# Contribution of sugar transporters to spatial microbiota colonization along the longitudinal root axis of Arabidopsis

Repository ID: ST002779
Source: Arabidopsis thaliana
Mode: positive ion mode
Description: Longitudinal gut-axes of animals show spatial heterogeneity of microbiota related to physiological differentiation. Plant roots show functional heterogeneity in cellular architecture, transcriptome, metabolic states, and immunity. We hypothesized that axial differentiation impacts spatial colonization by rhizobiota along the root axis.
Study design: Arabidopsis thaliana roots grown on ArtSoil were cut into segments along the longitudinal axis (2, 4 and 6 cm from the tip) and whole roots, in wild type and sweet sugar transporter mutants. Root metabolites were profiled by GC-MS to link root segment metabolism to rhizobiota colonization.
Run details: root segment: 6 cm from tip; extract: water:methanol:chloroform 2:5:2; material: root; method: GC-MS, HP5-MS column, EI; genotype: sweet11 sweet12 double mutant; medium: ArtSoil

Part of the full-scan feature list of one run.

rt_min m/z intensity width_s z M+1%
5.87 131.1 5.5e4 2 1 15
5.95 152.0 1.9e5 1 1 13
5.95 166.0 2.7e4 1 - -
5.95 167.1 2.4e4 1 1 19
5.97 207.0 1.6e5 1 1 22
5.97 295.1 5.0e4 1 1 32
6.04 99.1 2.4e4 2 - -
6.14 85.1 4.5e4 1 - -
6.14 71.1 5.7e4 2 - -
6.17 207.0 3.6e5 1 1 21
6.17 295.1 1.1e5 1 1 32
6.17 191.0 1.9e4 2 1 23
6.19 199.0 7.0e4 2 1 13
6.20 71.1 2.2e4 2 - -
6.23 147.1 3.3e5 2 1 16
6.23 73.1 2.1e5 2 1 9
6.23 117.1 2.0e5 1 1 13
6.23 191.1 6.0e4 1 1 23
6.23 190.1 6.0e4 1 - -
6.23 219.1 2.2e4 1 1 22
6.23 66.0 2.1e4 2 - -
6.32 173.1 3.4e4 1 1 14
6.51 72.1 2.8e4 2 - -
6.63 201.1 4.7e4 1 1 17
6.63 85.1 2.0e4 1 - -
6.64 71.1 3.1e4 1 - -
6.66 105.0 4.0e4 2 1 10
6.68 75.0 5.3e4 2 - -
6.68 103.0 4.1e4 1 1 12
6.68 187.1 5.8e4 1 1 17
6.70 116.1 1.4e5 2 1 13
6.87 102.1 4.5e4 1 - -
6.89 169.1 3.5e4 2 1 13
6.89 154.1 3.3e4 2 - -
6.89 97.1 3.1e4 2 1 12
6.89 83.1 3.0e4 2 1 11
6.92 281.0 4.2e4 1 1 26
6.95 169.1 3.5e4 2 1 12
6.95 83.1 3.4e4 2 - -
6.95 154.1 3.3e4 2 1 11
